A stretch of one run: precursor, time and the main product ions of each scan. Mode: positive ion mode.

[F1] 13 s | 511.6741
126.054 <4%> 138.055 <38%> 139.058 <3%>
144.065 <5%> 168.065 <12%> 169.035 <3%>
185.032 <3%> 186.075 <8%> 187.044 <4%>
204.086 <16%> 245.050 <18%> 246.052 <4%>
263.061 <15%> 264.063 <4%> 286.078 <3%>
305.072 <13%> 306.074 <3%> 331.100 <3%>
347.094 <5%> 365.105 <100%> 366.108 <14%>
367.111 <3%>

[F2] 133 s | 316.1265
105.034 <38%> 149.059 <100%> 150.064 <10%>

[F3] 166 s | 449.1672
129.068 <3%> 130.065 <26%> 131.064 <3%>
146.060 <7%> 156.082 <4%> 159.096 <3%>
175.070 <3%> 183.091 <39%> 184.075 <91%>
185.078 <12%> 185.107 <3%> 188.072 <11%>
211.085 <4%> 229.097 <100%> 230.100 <18%>
231.110 <5%> 240.065 <3%> 245.076 <7%>
257.093 <3%> 271.107 <3%> 283.153 <3%>
299.099 <4%>

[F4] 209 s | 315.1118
105.033 <50%> 105.069 <6%> 106.039 <5%>
149.059 <100%> 150.063 <8%> 153.052 <2%>
159.080 <2%> 161.061 <2%> 165.057 <3%>
167.071 <14%> 183.066 <2%> 190.040 <7%>
193.090 <3%> 194.996 <3%> 200.046 <3%>
209.015 <3%> 213.006 <2%> 219.101 <3%>
231.084 <2%> 240.081 <6%> 245.038 <3%>

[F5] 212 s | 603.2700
227.059 <21%> 245.070 <40%> 246.073 <4%>
263.081 <67%> 264.084 <7%> 281.092 <5%>
415.164 <100%> 416.167 <23%> 417.170 <4%>
433.175 <6%>

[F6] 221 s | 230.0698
77.039 <6%> 95.050 <2%> 100.991 <3%>
105.034 <100%> 106.037 <7%> 117.002 <3%>
145.018 <5%> 147.984 <7%> 149.060 <60%>
150.063 <4%> 160.991 <34%> 161.996 <2%>
163.028 <5%> 165.994 <6%> 179.001 <41%>
181.038 <3%> 184.004 <8%> 197.012 <42%>
198.017 <3%> 202.015 <4%> 215.023 <41%>
216.026 <5%>

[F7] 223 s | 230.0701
77.039 <8%> 95.050 <5%> 100.990 <3%>
105.034 <100%> 106.037 <6%> 117.002 <2%>
145.017 <4%> 147.984 <5%> 149.060 <46%>
150.063 <7%> 160.991 <23%> 165.994 <3%>
179.002 <27%> 180.005 <2%> 184.003 <6%>
197.012 <33%> 202.016 <3%> 215.022 <40%>
216.027 <2%>

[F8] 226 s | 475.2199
130.065 <12%> 146.060 <5%> 156.081 <6%>
159.090 <3%> 183.092 <25%> 184.076 <47%>
185.079 <9%> 185.105 <2%> 188.070 <9%>
211.083 <3%> 213.123 <3%> 229.097 <100%>
230.101 <17%> 231.108 <2%> 233.079 <5%>
237.091 <3%> 257.092 <3%> 263.125 <3%>
265.139 <2%> 267.156 <3%> 279.139 <7%>
297.153 <7%>

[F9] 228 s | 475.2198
130.065 <13%> 146.060 <4%> 156.081 <4%>
159.091 <3%> 183.092 <27%> 184.076 <51%>
185.079 <8%> 188.070 <8%> 211.087 <3%>
213.123 <4%> 229.097 <100%> 230.101 <17%>
231.108 <2%> 233.079 <3%> 257.091 <5%>
267.121 <3%> 279.147 <3%> 297.157 <2%>
342.180 <3%>

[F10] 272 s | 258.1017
77.039 <5%> 95.049 <3%> 105.034 <100%>
106.037 <6%> 160.992 <13%> 163.075 <28%>
164.078 <4%> 165.992 <2%> 179.001 <11%>
191.063 <2%> 197.013 <18%> 215.023 <18%>
233.035 <2%>

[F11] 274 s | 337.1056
84.081 <36%> 136.078 <10%> 138.091 <12%>
138.128 <20%> 150.091 <21%> 163.087 <19%>
164.094 <24%> 165.102 <18%> 177.104 <4%>
197.016 <4%> 212.985 <4%> 246.188 <11%>
247.218 <6%> 248.203 <47%> 250.182 <18%>
258.187 <17%> 275.213 <100%> 276.214 <9%>
293.223 <89%> 294.226 <6%> 335.180 <4%>
337.107 <10%>

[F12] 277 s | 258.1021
77.038 <3%> 95.047 <3%> 105.034 <100%>
106.038 <11%> 112.991 <7%> 133.017 <3%>
147.984 <3%> 149.013 <4%> 160.991 <44%>
163.076 <28%> 164.079 <4%> 165.994 <11%>
173.049 <5%> 179.002 <55%> 184.006 <5%>
189.045 <3%> 191.059 <4%> 197.012 <60%>
198.016 <4%> 202.015 <3%> 215.022 <58%>
216.025 <4%>

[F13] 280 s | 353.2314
95.086 <9%> 97.064 <9%> 105.070 <7%>
107.086 <7%> 119.085 <7%> 137.055 <8%>
157.101 <5%> 160.993 <6%> 163.074 <8%>
179.001 <8%> 197.012 <7%> 209.076 <7%>
211.065 <6%> 233.030 <6%> 235.092 <7%>
253.118 <6%> 269.107 <7%> 287.117 <7%>
351.178 <14%> 351.215 <35%> 353.229 <100%>

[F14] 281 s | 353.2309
67.054 <4%> 81.070 <5%> 95.051 <5%>
107.084 <4%> 109.065 <6%> 131.088 <4%>
137.096 <4%> 139.075 <5%> 155.083 <4%>
157.020 <4%> 185.132 <4%> 211.063 <5%>
215.026 <7%> 229.078 <4%> 235.091 <4%>
247.088 <8%> 248.090 <5%> 251.100 <4%>
293.136 <6%> 351.185 <6%> 351.215 <12%>
353.229 <100%>

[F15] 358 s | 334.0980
105.034 <52%> 106.038 <4%> 149.060 <100%>
150.063 <9%> 160.992 <9%> 179.002 <11%>
197.013 <13%> 215.024 <14%>

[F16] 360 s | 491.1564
105.034 <64%> 106.037 <6%> 149.060 <97%>
150.064 <11%> 160.992 <9%> 179.002 <11%>
197.013 <13%> 215.024 <16%> 249.045 <5%>
267.055 <10%> 273.078 <3%> 285.066 <12%>
334.097 <100%> 335.101 <10%> 345.066 <6%>
371.082 <22%> 372.085 <5%> 389.093 <13%>
390.095 <3%> 475.109 <46%> 476.112 <16%>
477.116 <3%>

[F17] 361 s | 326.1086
91.055 <3%> 97.063 <3%> 105.034 <100%>
106.036 <6%> 123.082 <7%> 149.060 <91%>
150.064 <8%> 163.074 <4%> 173.022 <3%>
181.035 <6%> 197.012 <4%> 199.046 <12%>
215.025 <5%> 225.063 <6%> 251.078 <5%>
285.062 <4%>

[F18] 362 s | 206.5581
77.041 <8%> 95.050 <8%> 105.034 <100%>
106.036 <5%> 107.049 <6%> 109.065 <6%>
147.982 <15%> 160.991 <60%> 165.994 <14%>
179.002 <67%> 180.008 <6%> 184.006 <30%>
197.014 <81%> 198.017 <9%> 202.013 <10%>

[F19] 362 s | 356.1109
77.040 <4%> 95.085 <5%> 105.034 <64%>
106.036 <6%> 145.017 <3%> 149.060 <100%>
150.064 <8%> 157.018 <3%> 160.991 <12%>
163.029 <3%> 175.027 <3%> 179.003 <13%>
197.014 <12%> 215.024 <13%> 267.055 <4%>
285.067 <5%> 311.082 <6%>

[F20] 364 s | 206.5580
56.968 <6%> 77.040 <13%> 95.049 <12%>
105.034 <100%> 117.003 <5%> 147.984 <8%>
160.991 <53%> 165.994 <10%> 179.003 <52%>
184.008 <9%> 197.013 <63%> 202.014 <6%>

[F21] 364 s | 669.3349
337.108 <5%> 337.207 <3%> 338.109 <2%>
353.080 <5%> 355.218 <20%> 356.223 <4%>
371.211 <2%> 373.228 <100%> 374.232 <22%>
375.232 <3%> 391.239 <32%> 392.243 <7%>
669.336 <14%>

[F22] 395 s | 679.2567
163.077 <3%> 335.190 <3%> 335.222 <3%>
337.107 <100%> 338.111 <21%> 339.112 <3%>
365.138 <68%> 366.141 <16%> 367.142 <2%>
379.122 <2%>

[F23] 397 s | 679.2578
137.059 <3%> 163.076 <3%> 335.185 <2%>
335.222 <2%> 337.106 <100%> 337.166 <2%>
338.109 <22%> 339.112 <3%> 341.161 <3%>
365.138 <67%> 366.140 <19%>

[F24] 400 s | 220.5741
77.039 <8%> 105.034 <100%> 106.039 <8%>
117.005 <7%> 147.983 <6%> 160.992 <45%>
161.996 <5%> 165.994 <16%> 179.002 <49%>
184.006 <14%> 197.014 <63%> 215.024 <42%>

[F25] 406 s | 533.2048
105.034 <87%> 106.038 <6%> 160.993 <6%>
163.076 <100%> 164.079 <11%> 179.002 <8%>
195.089 <8%> 197.014 <10%> 215.025 <12%>
301.111 <22%> 319.051 <10%> 362.129 <43%>
363.132 <6%> 381.104 <22%> 382.105 <5%>
399.115 <56%> 400.118 <12%> 503.141 <82%>
504.146 <24%> 505.146 <7%> 521.152 <35%>
522.156 <11%>

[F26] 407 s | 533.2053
105.034 <91%> 106.038 <8%> 149.061 <5%>
160.993 <7%> 163.076 <100%> 164.079 <12%>
179.003 <5%> 195.088 <17%> 197.013 <15%>
215.024 <10%> 301.112 <17%> 319.050 <10%>
362.129 <38%> 365.136 <8%> 381.104 <18%>
399.115 <45%> 400.120 <15%> 503.141 <72%>
504.146 <22%> 505.145 <5%> 521.151 <29%>
522.154 <8%>

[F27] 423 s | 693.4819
111.079 <1%> 123.042 <2%> 123.082 <1%>
133.086 <2%> 163.075 <1%> 195.100 <1%>
223.097 <1%> 335.192 <1%> 337.110 <3%>
351.183 <1%> 353.163 <1%> 353.196 <2%>
365.137 <1%> 371.212 <1%> 379.153 <6%>
380.157 <2%> 395.241 <1%> 635.343 <1%>
689.941 <3%> 690.443 <2%> 691.457 <2%>
693.481 <100%>

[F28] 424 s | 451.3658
85.102 <35%> 86.097 <30%> 89.062 <83%>
105.035 <37%> 123.082 <33%> 133.087 <100%>
134.090 <35%> 149.059 <52%> 151.076 <30%>
155.078 <39%> 171.031 <27%> 177.111 <40%>
209.077 <31%> 233.071 <34%> 252.088 <26%>
277.102 <64%> 449.283 <28%>

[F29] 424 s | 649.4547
121.065 <1%> 133.086 <2%> 137.059 <1%>
139.073 <1%> 163.074 <1%> 169.090 <1%>
177.113 <2%> 181.084 <2%> 191.064 <1%>
255.123 <1%> 319.225 <1%> 337.105 <17%>
338.114 <2%> 339.226 <2%> 351.176 <2%>
365.141 <2%> 371.212 <1%> 645.908 <3%>
646.416 <2%> 647.358 <1%> 647.434 <3%>
649.454 <100%>

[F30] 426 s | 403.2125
97.064 <2%> 105.034 <51%> 106.038 <5%>
121.104 <3%> 123.082 <3%> 137.057 <2%>
163.077 <47%> 164.080 <4%> 165.087 <2%>
181.082 <2%> 187.009 <3%> 189.042 <3%>
191.003 <2%> 207.054 <2%> 251.083 <3%>
323.255 <6%> 400.316 <6%> 401.235 <6%>
403.212 <100%>

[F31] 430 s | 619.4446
319.228 <1%> 323.258 <9%> 324.262 <1%>
331.955 <1%> 351.963 <1%> 393.973 <1%>
413.980 <1%> 415.975 <1%> 455.990 <1%>
475.998 <2%> 477.993 <3%> 540.011 <7%>
558.021 <2%> 617.430 <1%> 619.444 <100%>

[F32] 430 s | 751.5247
751.524 <100%>

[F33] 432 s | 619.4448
323.258 <5%> 331.956 <1%> 393.974 <1%>
413.980 <1%> 415.975 <1%> 455.992 <1%>
475.997 <1%> 477.994 <2%> 540.010 <5%>
558.020 <2%> 619.444 <100%>

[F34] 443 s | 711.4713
123.041 <1%> 223.096 <1%> 237.111 <1%>
355.280 <2%> 365.139 <1%> 369.194 <1%>
385.183 <1%> 528.336 <1%> 707.497 <4%>
708.499 <30%> 709.504 <9%> 711.471 <100%>

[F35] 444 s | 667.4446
123.043 <1%> 133.087 <1%> 355.285 <2%>
365.136 <1%> 366.145 <1%> 663.475 <2%>
664.474 <30%> 665.478 <8%> 667.444 <100%>

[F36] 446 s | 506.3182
89.060 <6%> 121.065 <7%> 123.042 <4%>
123.081 <4%> 133.087 <5%> 177.111 <3%>
179.067 <2%> 233.192 <4%> 277.218 <2%>
363.182 <5%> 407.207 <10%> 433.197 <4%>
434.200 <2%> 435.196 <2%> 451.233 <7%>
474.284 <3%> 495.261 <5%> 503.311 <17%>
503.382 <5%> 503.812 <9%> 504.329 <10%>
506.319 <100%>

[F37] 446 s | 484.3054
89.062 <12%> 121.066 <17%> 122.069 <3%>
123.043 <4%> 123.083 <3%> 133.087 <19%>
165.092 <7%> 193.121 <3%> 209.081 <4%>
233.191 <7%> 237.115 <3%> 271.152 <3%>
283.177 <9%> 363.182 <6%> 407.207 <7%>
451.231 <8%> 452.275 <6%> 452.778 <4%>
481.295 <18%> 481.798 <17%> 482.312 <14%>
484.304 <100%>

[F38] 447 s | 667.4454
89.061 <4%> 123.043 <6%> 131.072 <3%>
133.088 <4%> 137.060 <4%> 177.113 <3%>
233.191 <3%> 237.110 <4%> 327.151 <3%>
337.105 <3%> 353.167 <3%> 355.284 <9%>
365.139 <6%> 365.193 <3%> 366.145 <2%>
407.207 <4%> 663.477 <9%> 664.415 <4%>
664.475 <64%> 665.405 <4%> 665.477 <15%>
667.441 <100%>

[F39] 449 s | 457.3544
109.102 <1%> 121.065 <4%> 123.043 <2%>
123.081 <2%> 123.121 <1%> 137.057 <2%>
149.138 <1%> 175.031 <1%> 181.086 <1%>
183.063 <1%> 197.080 <2%> 209.078 <1%>
217.108 <1%> 233.189 <1%> 251.083 <1%>
319.196 <1%> 337.203 <1%> 379.168 <1%>
430.266 <1%> 433.200 <1%> 455.325 <2%>
457.354 <100%>

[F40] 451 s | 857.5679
123.082 <1%> 233.194 <1%> 234.194 <1%>
277.218 <1%> 278.222 <1%> 853.591 <2%>
854.595 <3%> 855.550 <1%> 855.603 <1%>
857.568 <100%>

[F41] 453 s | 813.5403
184.075 <1%> 277.217 <1%> 809.567 <1%>
810.575 <3%> 811.579 <1%> 813.542 <100%>

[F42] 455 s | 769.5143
123.042 <1%> 277.219 <1%> 765.540 <1%>
766.545 <3%> 767.543 <1%> 769.515 <100%>

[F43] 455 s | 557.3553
121.065 <5%> 123.080 <2%> 133.088 <2%>
165.091 <1%> 181.085 <2%> 195.098 <2%>
209.078 <2%> 233.191 <5%> 237.109 <2%>
251.093 <1%> 277.221 <2%> 363.182 <2%>
407.209 <8%> 435.178 <2%> 451.233 <7%>
495.262 <3%> 496.265 <1%> 501.787 <1%>
554.342 <10%> 554.843 <5%> 555.353 <4%>
557.354 <100%>

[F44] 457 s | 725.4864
123.042 <2%> 137.060 <1%> 165.054 <1%>
181.084 <1%> 195.100 <1%> 197.079 <1%>
209.076 <1%> 223.095 <1%> 237.110 <1%>
255.118 <1%> 317.180 <1%> 335.192 <1%>
365.139 <1%> 385.186 <1%> 721.511 <1%>
722.518 <4%> 723.400 <1%> 723.505 <1%>
725.487 <100%>

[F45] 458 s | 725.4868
123.043 <1%> 137.059 <2%> 165.054 <1%>
181.084 <1%> 197.080 <1%> 207.100 <1%>
209.080 <1%> 223.095 <1%> 239.091 <1%>
255.122 <1%> 267.122 <1%> 278.217 <1%>
285.176 <1%> 295.153 <1%> 303.187 <1%>
304.194 <1%> 337.108 <1%> 365.137 <1%>
722.515 <3%> 723.389 <1%> 723.517 <1%>
725.487 <100%>

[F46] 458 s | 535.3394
121.066 <6%> 123.042 <11%> 123.081 <8%>
137.059 <9%> 197.080 <6%> 211.095 <4%>
223.096 <4%> 255.120 <10%> 267.165 <9%>
277.220 <5%> 285.175 <16%> 303.184 <50%>
304.188 <8%> 321.195 <7%> 407.207 <14%>
451.233 <9%> 495.265 <4%> 532.331 <13%>
532.393 <61%> 532.829 <7%> 533.398 <20%>
535.339 <100%>

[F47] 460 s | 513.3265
121.065 <15%> 123.042 <10%> 133.087 <3%>
137.058 <5%> 139.075 <3%> 181.083 <6%>
195.097 <4%> 197.078 <4%> 209.078 <6%>
233.192 <4%> 237.113 <3%> 255.124 <4%>
311.148 <3%> 335.193 <3%> 363.182 <6%>
407.208 <9%> 451.235 <7%> 495.263 <6%>
510.318 <10%> 510.817 <10%> 511.313 <3%>
513.326 <100%>

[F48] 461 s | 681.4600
97.065 <1%> 123.042 <2%> 123.082 <1%>
137.057 <1%> 139.009 <1%> 181.083 <1%>
193.087 <1%> 197.078 <1%> 209.080 <1%>
221.117 <1%> 223.094 <1%> 237.111 <1%>
337.107 <6%> 338.111 <1%> 365.138 <10%>
366.141 <2%> 385.186 <1%> 559.320 <1%>
678.490 <5%> 679.377 <1%> 679.490 <1%>
681.460 <100%>

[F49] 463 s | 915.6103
123.043 <1%> 175.095 <1%> 233.191 <1%>
277.221 <1%> 278.224 <1%> 459.227 <1%>
915.610 <100%>

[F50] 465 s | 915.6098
117.090 <1%> 123.043 <1%> 163.074 <1%>
181.087 <1%> 195.101 <1%> 197.080 <1%>
209.080 <1%> 233.187 <1%> 234.196 <1%>
237.109 <1%> 253.103 <1%> 267.118 <1%>
277.221 <1%> 278.220 <1%> 311.146 <1%>
327.145 <1%> 443.224 <1%> 495.258 <1%>
912.509 <1%> 912.660 <1%> 913.448 <1%>
915.612 <100%>

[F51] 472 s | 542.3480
121.067 <5%> 123.043 <8%> 123.082 <3%>
123.119 <3%> 137.059 <7%> 165.053 <4%>
165.094 <3%> 181.087 <5%> 195.102 <4%>
197.081 <7%> 209.080 <7%> 233.188 <4%>
235.133 <3%> 295.151 <3%> 407.208 <5%>
451.232 <4%> 495.260 <4%> 539.279 <4%>
539.338 <8%> 539.845 <4%> 540.343 <5%>
542.347 <100%>

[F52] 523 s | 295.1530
88.076 <35%> 95.086 <62%> 97.065 <35%>
102.092 <100%> 109.103 <39%> 116.107 <32%>
123.081 <58%> 135.121 <30%> 165.091 <31%>
179.070 <40%> 179.104 <29%> 235.097 <35%>
237.114 <43%> 293.140 <44%> 293.173 <37%>
295.157 <46%>

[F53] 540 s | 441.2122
81.072 <5%> 119.087 <5%> 121.100 <6%>
123.042 <18%> 123.082 <9%> 137.059 <7%>
137.132 <6%> 165.053 <5%> 179.067 <6%>
179.105 <6%> 181.084 <5%> 193.084 <5%>
195.099 <9%> 205.195 <6%> 223.096 <5%>
235.134 <5%> 237.112 <11%> 255.124 <6%>
287.239 <13%> 311.150 <6%> 439.231 <6%>
439.359 <100%>

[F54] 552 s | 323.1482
93.071 <26%> 97.065 <16%> 109.101 <33%>
111.081 <18%> 112.078 <18%> 123.080 <19%>
137.058 <18%> 165.089 <18%> 193.090 <20%>
203.104 <18%> 209.081 <16%> 251.126 <25%>
284.294 <16%> 321.138 <21%> 321.167 <21%>
323.148 <100%>

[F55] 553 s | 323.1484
60.047 <19%> 86.097 <36%> 95.050 <18%>
109.103 <27%> 121.101 <20%> 123.082 <34%>
123.118 <21%> 183.064 <29%> 191.067 <24%>
193.084 <19%> 235.130 <30%> 265.105 <20%>
323.147 <100%>

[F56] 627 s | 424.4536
107.086 <7%> 109.100 <9%> 123.043 <17%>
137.095 <9%> 149.096 <18%> 151.076 <7%>
163.075 <8%> 163.111 <20%> 165.092 <100%>
177.091 <15%> 179.102 <9%> 181.084 <10%>
183.063 <7%> 191.107 <14%> 205.123 <13%>
209.080 <9%> 223.093 <9%> 235.129 <9%>
237.110 <12%> 251.125 <7%> 295.153 <7%>
424.450 <9%>

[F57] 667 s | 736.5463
74.097 <100%> 75.100 <8%> 123.041 <20%>
137.057 <10%> 153.051 <10%> 181.082 <12%>
195.098 <14%> 197.079 <19%> 209.077 <11%>
211.095 <9%> 221.113 <9%> 223.094 <8%>
251.128 <9%> 253.107 <7%> 255.122 <13%>
271.116 <11%> 295.155 <6%> 313.163 <8%>
329.156 <7%> 381.188 <7%> 397.183 <7%>
607.389 <8%>

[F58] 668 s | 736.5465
74.097 <100%> 75.100 <9%> 123.042 <18%>
123.080 <6%> 137.059 <10%> 165.053 <8%>
181.085 <10%> 195.101 <11%> 197.077 <12%>
207.102 <7%> 209.078 <12%> 211.094 <9%>
237.108 <9%> 255.121 <8%> 267.122 <11%>
269.134 <8%> 271.116 <7%> 281.139 <7%>
309.276 <7%> 329.156 <7%> 385.184 <8%>
403.189 <8%>

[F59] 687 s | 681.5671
123.042 <5%> 137.058 <2%> 177.090 <2%>
181.083 <2%> 183.063 <2%> 195.099 <4%>
197.079 <2%> 209.078 <3%> 211.095 <2%>
223.097 <1%> 235.131 <1%> 237.111 <2%>
239.089 <1%> 251.126 <1%> 255.123 <3%>
284.271 <1%> 295.152 <2%> 325.161 <2%>
329.158 <1%> 337.104 <2%> 365.136 <3%>
681.566 <100%>

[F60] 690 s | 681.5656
123.042 <6%> 137.057 <4%> 179.105 <2%>
181.083 <5%> 195.098 <2%> 197.078 <4%>
209.078 <4%> 211.094 <2%> 221.112 <2%>
223.095 <4%> 237.110 <3%> 251.123 <2%>
255.121 <3%> 267.119 <2%> 269.137 <2%>
307.154 <2%> 311.143 <2%> 323.147 <2%>
329.161 <2%> 341.159 <2%> 365.140 <3%>
681.566 <100%>

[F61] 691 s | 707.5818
123.042 <4%> 137.058 <4%> 177.087 <2%>
181.085 <3%> 183.063 <2%> 193.084 <2%>
195.101 <3%> 197.078 <3%> 209.078 <3%>
223.095 <2%> 237.108 <2%> 251.125 <2%>
255.121 <4%> 295.151 <2%> 309.131 <2%>
311.149 <3%> 329.162 <2%> 337.166 <2%>
365.140 <3%> 385.185 <2%> 399.197 <1%>
707.583 <100%>

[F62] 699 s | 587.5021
74.099 <7%> 121.063 <7%> 123.041 <17%>
137.056 <15%> 181.084 <24%> 183.062 <6%>
193.081 <6%> 195.098 <8%> 197.078 <11%>
209.078 <8%> 211.094 <8%> 237.109 <13%>
255.122 <13%> 269.136 <7%> 283.264 <11%>
305.247 <10%> 313.164 <6%> 327.227 <6%>
328.230 <8%> 585.286 <6%> 585.486 <9%>
587.502 <100%>

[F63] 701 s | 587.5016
123.042 <16%> 137.057 <7%> 179.067 <5%>
181.082 <10%> 183.067 <4%> 193.084 <5%>
195.098 <8%> 197.079 <7%> 209.080 <5%>
237.109 <8%> 253.104 <5%> 255.120 <10%>
267.117 <3%> 283.265 <18%> 295.151 <5%>
305.245 <10%> 313.162 <3%> 328.235 <4%>
329.156 <7%> 584.471 <4%> 585.477 <5%>
587.502 <100%>

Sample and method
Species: Homo sapiens
Instrument: maXis
Study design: Preterm infants born to mothers with or without a history of asthma were followed in the NICU. Stool (FS) and breast milk feed (BMS) samples were profiled by untargeted LC-MS/MS to compare metabolomes between maternal asthma and control groups over the first weeks of life.
Clinical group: preterm infant
Method: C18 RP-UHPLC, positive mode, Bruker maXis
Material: infant stool
Study: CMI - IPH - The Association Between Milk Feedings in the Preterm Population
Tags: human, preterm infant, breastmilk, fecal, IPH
